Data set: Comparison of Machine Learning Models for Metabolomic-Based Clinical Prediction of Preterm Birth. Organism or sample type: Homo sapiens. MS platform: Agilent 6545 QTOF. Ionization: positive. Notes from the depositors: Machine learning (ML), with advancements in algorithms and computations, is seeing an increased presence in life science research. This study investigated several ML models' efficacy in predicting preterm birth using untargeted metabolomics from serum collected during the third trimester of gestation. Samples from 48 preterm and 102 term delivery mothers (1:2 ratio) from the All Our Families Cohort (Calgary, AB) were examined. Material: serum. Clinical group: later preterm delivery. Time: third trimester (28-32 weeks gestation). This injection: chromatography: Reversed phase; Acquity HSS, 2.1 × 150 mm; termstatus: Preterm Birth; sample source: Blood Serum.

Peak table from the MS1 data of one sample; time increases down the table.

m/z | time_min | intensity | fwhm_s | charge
139.075 | 2.77 | 1.5e3 | 5 | -
186.074 | 2.77 | 1.1e3 | 5 | -
139.006 | 2.77 | 5.3e2 | 6 | -
118.122 | 2.78 | 1.1e3 | 61 | -
245.033 | 2.78 | 5.8e2 | 6 | -
120.531 | 2.79 | 1.9e3 | 6 | -
97.065 | 2.79 | 7.9e2 | 6 | -
146.041 | 2.79 | 8.4e2 | 7 | -
125.060 | 2.80 | 1.6e3 | 6 | -
128.951 | 2.80 | 1.2e3 | 199 | -
164.068 | 2.80 | 1.0e3 | 7 | -
326.243 | 2.80 | 5.3e2 | 5 | -
195.063 | 2.81 | 8.2e2 | 7 | -
185.042 | 2.82 | 1.3e3 | 5 | -
295.128 | 2.83 | 1.8e3 | 5 | -
334.173 | 2.83 | 1.1e3 | 6 | -
224.126 | 2.83 | 1.0e3 | 6 | -
240.084 | 2.83 | 6.6e2 | 8 | -
239.088 | 2.84 | 8.3e2 | 7 | -
269.149 | 2.84 | 7.5e2 | 8 | -
185.078 | 2.84 | 2.1e3 | 7 | -
147.052 | 2.84 | 8.1e2 | 7 | -
216.123 | 2.85 | 2.2e3 | 4 | 1
307.162 | 2.85 | 1.1e3 | 6 | -
299.159 | 2.85 | 8.2e2 | 6 | -
321.141 | 2.85 | 2.3e3 | 6 | 1
144.102 | 2.86 | 5.5e2 | 15 | -
182.079 | 2.87 | 1.1e3 | 7 | -
186.956 | 2.87 | 6.9e2 | 60 | -
123.092 | 2.87 | 1.2e3 | 22 | -
320.157 | 2.87 | 1.1e3 | 6 | -
224.090 | 2.87 | 1.1e3 | 7 | -
130.966 | 2.87 | 5.9e2 | 33 | -
207.088 | 2.88 | 3.3e3 | 5 | -
84.959 | 2.88 | 2.7e3 | 174 | -
171.063 | 2.88 | 2.5e3 | 5 | -
167.067 | 2.88 | 1.7e3 | 6 | -
81.520 | 2.89 | 3.3e3 | 122 | -
215.089 | 2.89 | 8.2e2 | 6 | -
217.087 | 2.89 | 8.0e2 | 2 | -
152.069 | 2.89 | 5.4e2 | 8 | -
212.128 | 2.91 | 7.4e2 | 11 | -
319.138 | 2.91 | 7.3e2 | 5 | -
200.071 | 2.91 | 6.2e2 | 4 | -
315.190 | 2.91 | 5.4e2 | 4 | -
229.104 | 2.91 | 2.5e3 | 33 | -
302.147 | 2.91 | 9.5e2 | 7 | -
130.065 | 2.91 | 5.5e2 | 12 | -
244.154 | 2.92 | 1.1e3 | 4 | -
222.078 | 2.93 | 6.9e2 | 6 | -
102.091 | 2.94 | 2.0e3 | 5 | -
209.078 | 2.94 | 9.0e2 | 6 | -
90.008 | 2.95 | 1.1e3 | 47 | -
132.004 | 2.95 | 2.6e3 | 174 | -
164.068 | 2.95 | 1.2e3 | 6 | -
155.068 | 2.95 | 7.7e2 | 8 | -
212.149 | 2.95 | 5.6e2 | 4 | -
172.133 | 2.95 | 5.4e2 | 5 | -
219.054 | 2.96 | 2.4e3 | 4 | -
87.028 | 2.96 | 6.3e2 | 5 | -
107.541 | 2.96 | 9.1e2 | 4 | -
233.077 | 2.96 | 7.8e2 | 4 | -
279.074 | 2.97 | 3.7e3 | 4 | 1
264.613 | 2.97 | 7.3e2 | 3 | -
117.039 | 2.97 | 3.1e3 | 4 | -
125.107 | 2.98 | 1.7e3 | 4 | -
116.070 | 2.98 | 1.7e3 | 6 | -
188.032 | 2.98 | 8.8e2 | 5 | -
108.081 | 2.98 | 5.5e2 | 4 | -
181.047 | 2.99 | 2.9e3 | 6 | -
138.053 | 2.99 | 2.8e3 | 7 | -
220.117 | 2.99 | 9.9e2 | 5 | -
242.100 | 3.00 | 1.0e3 | 5 | -
273.094 | 3.00 | 1.0e3 | 5 | -
395.177 | 3.00 | 6.3e2 | 5 | -
180.063 | 3.00 | 1.3e3 | 11 | -
124.015 | 3.00 | 5.8e2 | 84 | -
138.091 | 3.01 | 8.8e2 | 4 | -
266.125 | 3.01 | 5.6e2 | 4 | -
231.084 | 3.01 | 2.3e3 | 4 | -
337.172 | 3.01 | 6.1e2 | 25 | -
245.099 | 3.02 | 2.2e3 | 4 | -
437.311 | 3.02 | 1.1e3 | 4 | -
147.031 | 3.02 | 8.2e2 | 5 | -
163.034 | 3.02 | 7.7e2 | 8 | -
305.119 | 3.02 | 1.3e3 | 5 | -
207.024 | 3.02 | 9.8e2 | 5 | -
214.143 | 3.02 | 8.2e2 | 5 | -
249.064 | 3.02 | 6.4e2 | 4 | -
121.521 | 3.03 | 1.0e3 | 4 | -
218.138 | 3.03 | 5.5e2 | 5 | -
125.986 | 3.04 | 3.6e3 | 177 | -
110.059 | 3.04 | 6.9e2 | 10 | -
146.118 | 3.04 | 6.7e2 | 5 | -
173.078 | 3.05 | 2.5e3 | 4 | -
289.125 | 3.05 | 7.1e2 | 6 | -
111.044 | 3.05 | 6.0e2 | 4 | -
226.105 | 3.05 | 1.7e3 | 5 | -
167.068 | 3.05 | 1.7e3 | 5 | -
211.144 | 3.05 | 1.3e3 | 5 | -
